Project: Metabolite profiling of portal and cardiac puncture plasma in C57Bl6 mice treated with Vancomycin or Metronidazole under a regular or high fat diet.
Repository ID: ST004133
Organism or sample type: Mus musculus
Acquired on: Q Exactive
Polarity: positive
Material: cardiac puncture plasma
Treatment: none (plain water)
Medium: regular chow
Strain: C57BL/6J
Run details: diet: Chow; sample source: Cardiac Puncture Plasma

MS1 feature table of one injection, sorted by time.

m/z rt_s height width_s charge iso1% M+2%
195.137 105 3.1e5 9 - - -
242.173 105 2.3e5 3 - - -
292.152 105 2.1e5 3 - - -
269.209 105 2.1e5 6 - - -
288.215 105 2.0e5 5 - - -
397.218 105 2.0e5 5 - - -
418.240 106 2.5e6 4 1 20 -
360.235 106 1.3e6 4 - - -
346.220 106 7.4e5 4 - - -
371.240 106 7.0e5 3 1 28 -
302.230 106 7.0e5 6 1 21 -
304.173 106 5.8e5 7 - - -
371.276 106 5.5e5 3 - - -
389.250 106 5.3e5 3 - - -
454.170 106 2.7e5 2 - - -
255.194 106 2.6e5 6 - - -
411.234 106 2.4e5 4 - - -
490.299 106 2.1e5 1 - - -
307.188 106 2.0e5 4 - - -
404.224 106 2.5e6 3 1 20 -
432.189 106 1.9e6 3 1 26 -
178.085 106 1.2e6 4 1 10 -
406.277 106 9.0e5 3 1 27 -
417.282 106 8.7e5 5 1 15 -
332.204 106 7.4e5 3 - - -
279.111 106 6.6e5 4 1 23 -
508.205 106 4.8e5 4 1 34 -
375.235 106 4.0e5 3 - - -
267.193 106 3.4e5 5 - - -
364.230 106 3.4e5 5 - - -
306.225 106 2.5e5 4 - - -
560.229 106 2.2e5 4 - - -
123.116 106 2.1e5 8 - - -
249.147 106 2.1e5 4 - - -
374.251 106 1.8e5 4 - - -
447.256 106 1.3e6 3 1 20 -
483.253 106 9.1e5 4 - - -
378.209 106 8.7e5 3 1 21 -
357.261 106 6.7e5 3 1 20 -
375.271 106 6.0e5 2 - - -
392.261 106 4.9e5 3 - - -
325.197 106 4.4e5 4 - - -
357.224 106 4.4e5 4 - - -
174.148 106 4.3e5 4 - - -
631.234 106 3.9e5 4 1 41 -
318.188 106 3.8e5 4 - - -
129.090 106 2.6e5 6 - - -
139.111 106 2.5e5 5 - - -
666.634 106 2.0e5 3 - - -
210.111 106 2.0e5 2 - - -
263.162 106 1.8e5 4 - - -
347.167 106 1.8e5 3 - - -
415.229 106 1.7e6 3 1 21 -
641.255 106 1.2e6 8 1 42 10
469.238 106 9.6e5 3 1 27 -
387.199 106 9.5e5 4 1 20 -
273.204 106 5.2e5 3 - - -
378.245 106 3.3e5 4 - - -
210.148 106 3.0e5 3 - - -
203.127 106 2.9e5 4 - - -
657.284 106 2.0e5 2 - - -
423.211 106 1.8e5 2 - - -
268.153 106 1.8e5 6 - - -
390.208 107 1.1e6 3 1 20 -
350.214 107 5.5e5 4 - - -
253.178 107 3.4e5 4 - - -
364.194 107 3.1e5 3 - - -
115.075 107 3.0e5 5 - - -
359.204 107 2.6e5 4 - - -
333.188 107 2.1e5 4 - - -
347.204 107 1.9e5 2 - - -
228.158 107 6.8e5 2 - - -
311.181 107 5.1e5 4 - - -
232.153 107 5.0e5 5 - - -
97.101 107 3.9e5 3 - - -
251.126 107 3.8e5 12 - - -
169.121 107 1.9e5 5 - - -
125.095 107 2.6e6 4 1 9 -
241.178 107 1.7e6 5 1 14 -
276.215 107 8.5e5 4 - - -
455.222 107 7.9e5 3 1 27 -
406.313 107 6.5e5 3 - - -
376.193 107 5.3e5 2 - - -
109.101 107 4.8e5 8 - - -
419.225 107 4.5e5 3 - - -
274.199 107 4.4e5 8 - - -
143.106 107 3.6e5 3 - - -
221.116 107 3.0e5 4 - - -
341.229 107 2.8e5 5 - - -
83.085 107 2.5e5 4 - - -
359.240 107 2.2e5 3 - - -
300.214 107 2.1e5 2 - - -
319.282 107 2.0e5 3 - - -
423.196 107 1.9e5 5 - - -
336.199 107 1.8e5 2 - - -
279.193 107 1.8e5 5 - - -
399.247 107 2.6e6 2 1 17 -
269.126 107 1.5e6 5 1 20 -
320.240 107 7.7e5 4 - - -
315.178 107 5.0e5 9 - - -
258.169 107 4.0e5 4 - - -
301.162 107 3.1e5 6 - - -
207.137 107 2.9e5 13 - - -
111.080 107 1.9e5 5 - - -
164.069 107 1.9e5 3 - - -
302.194 107 1.8e5 7 - - -
436.251 108 2.0e6 3 1 23 -
383.237 108 2.0e6 3 1 20 -
239.162 108 1.6e6 4 1 17 -
401.214 108 1.4e6 4 1 24 -
329.193 108 6.2e5 5 - - -
281.172 108 4.9e5 5 - - -
538.516 108 4.8e5 3 1 51 -
375.152 108 4.4e5 4 - - -
254.137 108 3.9e5 4 - - -
237.110 108 3.6e5 4 - - -
409.180 108 3.1e5 3 - - -
274.164 108 2.9e5 10 - - -
303.287 108 2.7e5 2 - - -
520.505 108 2.7e5 1 - - -
250.063 108 2.6e5 3 - - -
320.313 108 2.6e5 2 - - -
284.184 108 2.2e5 5 - - -
389.168 108 2.0e5 3 - - -
293.172 108 2.0e5 5 - - -
186.057 108 1.9e5 1 - - -
282.168 108 1.8e5 4 - - -
441.206 108 7.7e5 3 - - -
222.057 108 7.7e5 3 - - -
132.044 108 7.1e5 4 - - -
225.147 108 7.0e5 8 - - -
122.059 108 4.2e5 2 - - -
427.191 108 3.4e5 5 - - -
405.209 108 3.1e5 3 - - -
295.188 108 3.0e5 5 - - -
136.083 108 2.3e5 4 - - -
357.142 108 2.2e5 4 - - -
223.131 108 8.8e5 5 - - -
163.074 108 7.2e5 3 - - -
295.115 108 7.0e5 3 - - -
227.163 108 5.1e5 6 - - -
146.059 108 4.1e5 3 - - -
202.016 108 3.4e5 2 - - -
287.147 108 3.3e5 10 - - -
435.244 108 3.1e5 3 - - -
370.105 108 2.9e5 3 - - -
322.183 108 2.6e5 2 - - -
398.201 108 2.1e5 1 - - -
329.230 109 2.7e6 3 1 24 -
347.240 109 1.8e6 3 1 17 -
157.085 109 8.0e5 6 - - -
453.164 109 7.2e5 3 - - -
144.981 109 6.5e5 1 - - -
146.979 109 4.6e5 3 - - -
313.139 109 4.4e5 3 - - -
131.533 109 4.0e5 7 - - -
107.085 109 3.2e5 4 - - -
83.060 109 2.7e5 10 - - -
711.365 109 2.3e5 1 - - -
83.616 109 1.8e5 2 - - -
239.126 109 1.0e6 7 1 15 -
283.150 109 9.4e5 3 - - -
218.137 109 6.0e5 9 - - -
381.214 109 3.5e5 3 - - -
193.121 109 3.4e5 11 - - -
369.222 109 3.4e5 4 - - -
218.116 109 3.2e5 5 - - -
153.054 109 2.6e5 3 - - -
133.064 109 2.4e5 3 - - -
135.080 109 2.5e6 4 - - -
437.190 109 1.9e6 3 1 25 -
285.092 109 1.2e6 3 1 19 -
198.184 109 1.1e6 5 1 13 -
422.235 109 1.0e6 5 1 23 -
245.173 109 9.3e5 3 1 15 -
278.194 109 8.9e5 3 - - -
256.153 109 7.6e5 7 - - -
397.198 109 7.6e5 3 - - -
260.184 109 5.5e5 5 - - -
275.256 109 5.4e5 3 - - -
292.282 109 3.1e5 3 - - -
175.095 109 2.8e5 3 - - -
508.309 109 2.2e5 4 - - -
232.026 109 2.1e5 2 - - -
103.800 109 1.9e5 2 - - -
263.126 109 1.8e5 3 - - -
233.130 109 3.2e5 3 - - -
625.260 109 3.0e5 2 - - -
254.210 109 2.5e5 3 - - -
193.158 109 2.3e5 3 - - -
163.147 109 2.1e5 2 - - -
217.103 109 1.9e5 3 - - -
300.178 110 2.8e5 2 - - -
202.143 110 2.1e5 2 - - -
90.014 110 2.0e5 2 - - -
371.180 110 1.9e5 3 - - -
136.021 110 1.9e5 4 - - -
108.080 110 1.9e5 3 - - -
262.199 110 1.8e5 2 - - -
461.270 110 2.0e6 4 1 18 -
209.152 110 6.7e5 4 - - -
208.168 110 6.5e5 3 - - -
408.220 110 6.3e5 3 - - -
209.176 110 3.8e5 3 - - -
111.020 110 2.9e5 7 - - -
237.183 110 2.6e5 4 - - -
348.199 110 2.1e5 4 - - -
271.152 110 2.2e6 8 1 18 21
264.179 110 2.1e6 3 1 11 -
387.189 110 1.7e6 3 1 21 -
313.198 110 9.0e5 7 1 20 73
211.132 110 8.5e5 7 - - -
373.183 110 6.0e5 3 1 27 -
286.163 110 6.0e5 4 - - -
267.157 110 4.7e5 13 - - -
191.142 110 3.2e5 3 - - -
78.802 110 2.6e5 3 - - -
143.069 110 2.6e5 4 - - -
211.168 110 2.5e5 5 - - -
265.141 110 2.3e5 6 - - -
272.220 110 2.2e5 2 - - -
522.220 110 2.0e5 3 - - -
480.210 110 2.0e5 6 - - -
350.251 110 2.3e6 6 1 18 -
378.282 110 1.9e6 3 1 22 -
611.245 110 8.7e5 6 1 43 -
288.178 110 5.5e5 6 - - -
173.131 110 2.5e5 3 - - -
73.264 110 2.1e5 1 - - -
413.175 110 2.0e5 2 - - -
318.225 111 2.2e6 6 1 18 -
231.157 111 1.3e6 4 - - -
248.184 111 4.8e5 4 - - -
359.167 111 4.0e5 3 - - -
270.168 111 3.3e5 6 - - -
181.121 111 3.0e5 9 - - -
295.149 111 1.5e6 3 1 16 -
242.137 111 9.2e5 5 - - -
331.209 111 4.2e5 4 - - -
285.121 111 2.2e5 3 - - -
147.064 111 2.0e5 4 - - -
277.141 111 1.9e5 2 - - -
223.095 111 1.8e5 5 - - -
153.090 111 1.2e6 8 - - -
197.116 111 9.5e5 4 - - -
86.096 111 5.6e5 2 - - -
235.131 111 2.8e5 4 - - -
286.983 111 2.1e5 2 - - -
478.194 111 2.0e6 3 1 31 -
253.142 111 7.2e5 14 - - -
179.106 111 4.7e5 4 - - -
228.122 111 3.7e5 5 - - -
157.121 111 3.5e5 3 - - -
394.204 111 3.4e5 3 - - -
129.054 111 3.4e5 3 - - -
361.219 111 2.7e5 4 - - -
299.137 111 2.7e5 7 - - -
392.370 111 2.6e5 4 - - -
345.152 111 2.1e5 3 - - -
542.246 111 1.9e5 2 - - -
188.127 112 1.8e6 3 1 10 -
336.235 112 1.5e6 3 1 17 -
341.191 112 1.2e6 2 1 17 -
378.355 112 7.0e5 3 1 28 -
380.188 112 2.6e5 3 - - -
361.328 112 2.4e5 2 - - -
133.100 112 2.1e5 5 - - -
192.137 112 9.6e5 3 - - -
269.173 112 8.2e5 10 1 17 -
299.183 112 7.5e5 9 - - -
364.266 112 5.4e5 2 - - -
250.163 112 4.4e5 3 - - -
111.043 112 3.3e5 2 - - -
214.106 112 3.2e5 4 - - -
317.193 112 2.6e5 3 - - -
233.137 112 2.6e6 3 1 12 -
460.213 112 2.1e6 3 1 23 -
173.080 112 1.9e6 5 1 11 -
374.140 112 1.0e6 3 - - -
310.059 112 9.3e5 4 - - -
282.028 112 5.9e5 4 - - -
151.111 112 3.4e5 4 - - -
223.975 112 2.7e5 3 - - -
168.122 112 2.4e5 5 - - -
565.562 112 2.1e5 2 - - -
306.028 112 1.8e5 3 - - -
155.069 113 1.6e6 5 1 11 -
364.339 113 1.6e6 2 1 24 -
304.209 113 1.4e6 3 1 16 -
137.059 113 1.2e6 5 - - -
325.115 113 1.1e6 6 1 24 -
155.106 113 9.3e5 12 - - -
333.297 113 5.0e5 3 - - -
127.075 113 4.8e5 5 - - -
237.991 113 4.0e5 4 - - -
595.251 113 3.6e5 3 1 55 -
354.334 113 3.5e5 2 - - -
445.240 113 2.1e5 6 - - -
244.153 113 1.0e6 4 1 13 -
256.116 113 9.8e5 3 - - -
183.101 113 9.6e5 9 - - -
190.106 113 7.1e5 3 - - -
137.095 113 6.5e5 10 - - -
347.313 113 5.9e5 3 - - -
191.163 113 5.4e5 2 - - -
571.083 113 3.2e5 3 - - -
501.985 113 2.6e5 1 - - -
265.998 113 2.3e5 4 - - -
459.256 113 2.3e5 3 - - -
205.121 113 2.2e5 4 - - -
212.148 113 1.9e5 7 - - -
441.244 113 1.8e5 2 - - -
350.324 113 1.2e6 2 1 18 69
71.794 113 2.3e5 2 - - -
196.125 113 2.2e5 3 - - -
228.230 113 2.1e5 2 - - -
207.100 113 2.0e5 1 - - -
141.054 113 1.8e6 3 - - -
225.111 113 1.3e6 4 1 14 -
113.059 113 1.1e6 4 - - -
149.059 113 6.0e5 3 - - -
295.012 113 4.5e5 3 - - -
181.085 113 3.7e5 4 - - -
226.106 113 3.0e5 5 - - -
599.246 113 2.9e5 3 - - -
362.176 113 2.5e5 3 - - -
573.097 113 2.2e5 2 - - -
285.167 114 1.5e6 3 1 13 39
249.204 114 1.1e6 2 1 14 -
267.118 114 9.7e5 2 1 17 -
100.075 114 9.4e5 2 - - -
224.090 114 5.5e5 3 - - -
121.064 114 4.6e5 2 - - -
440.309 114 4.3e5 2 - - -
165.090 114 3.6e5 7 - - -
358.146 114 3.4e5 3 - - -
359.157 114 3.1e5 2 - - -
118.085 114 2.7e5 3 - - -
537.532 114 2.3e5 2 - - -
95.049 114 2.3e5 2 - - -
501.303 114 2.1e5 2 - - -
401.250 114 2.0e5 2 - - -
492.210 114 2.0e5 5 - - -
217.142 114 2.0e5 2 - - -
206.080 114 1.9e5 2 - - -
294.225 114 1.8e5 2 - - -
336.308 114 2.6e6 2 1 23 -
158.153 114 2.3e6 2 1 9 -
319.282 114 1.4e6 2 1 16 -
260.148 114 5.8e5 3 - - -
319.228 114 4.2e5 2 - - -
261.204 114 4.0e5 2 - - -
180.068 114 2.7e5 2 - - -
347.203 114 2.7e5 3 - - -
220.059 114 2.6e5 3 - - -
333.188 114 2.2e5 3 - - -
266.231 114 1.8e5 2 - - -
209.077 114 2.1e6 2 1 14 -
127.111 114 1.3e6 2 - - -
361.173 114 1.1e6 2 - - -
243.121 114 1.1e6 6 - - -
631.271 114 6.5e5 2 1 48 -
125.059 114 6.1e5 2 - - -
243.194 114 4.3e5 5 - - -
279.157 114 2.7e5 7 - - -
387.199 114 2.4e5 3 - - -
393.162 114 2.2e5 2 - - -
387.234 114 2.1e5 2 - - -
331.126 114 1.8e5 3 - - -
188.069 114 1.8e5 1 - - -
232.153 114 2.5e6 2 1 9 -
346.165 114 1.9e6 2 1 20 9
95.085 114 1.3e6 3 - - -
313.160 114 1.0e6 2 - - -
224.036 114 8.5e5 2 - - -
81.069 114 7.8e5 2 - - -
371.121 114 3.9e5 2 - - -
97.064 114 3.8e5 4 - - -
211.095 114 3.3e5 5 - - -
79.054 114 3.2e5 3 - - -
494.189 114 3.2e5 7 - - -
647.153 114 3.1e5 5 1 54 -
303.178 114 3.1e5 4 - - -
359.203 114 3.0e5 3 - - -
258.204 114 3.0e5 4 - - -
190.122 114 2.9e5 2 - - -
427.229 114 2.5e5 1 - - -
188.105 114 2.2e5 1 - - -
265.178 114 1.8e5 3 - - -
297.204 114 1.8e5 2 - - -
248.147 115 9.5e5 5 - - -
166.085 115 8.3e5 3 - - -
237.147 115 7.9e5 2 - - -
105.069 115 7.7e5 2 - - -
414.171 115 7.2e5 2 - - -
118.064 115 6.9e5 8 - - -
283.188 115 6.7e5 3 - - -
258.168 115 6.5e5 2 - - -
209.116 115 6.4e5 8 - - -
257.137 115 5.5e5 6 - - -
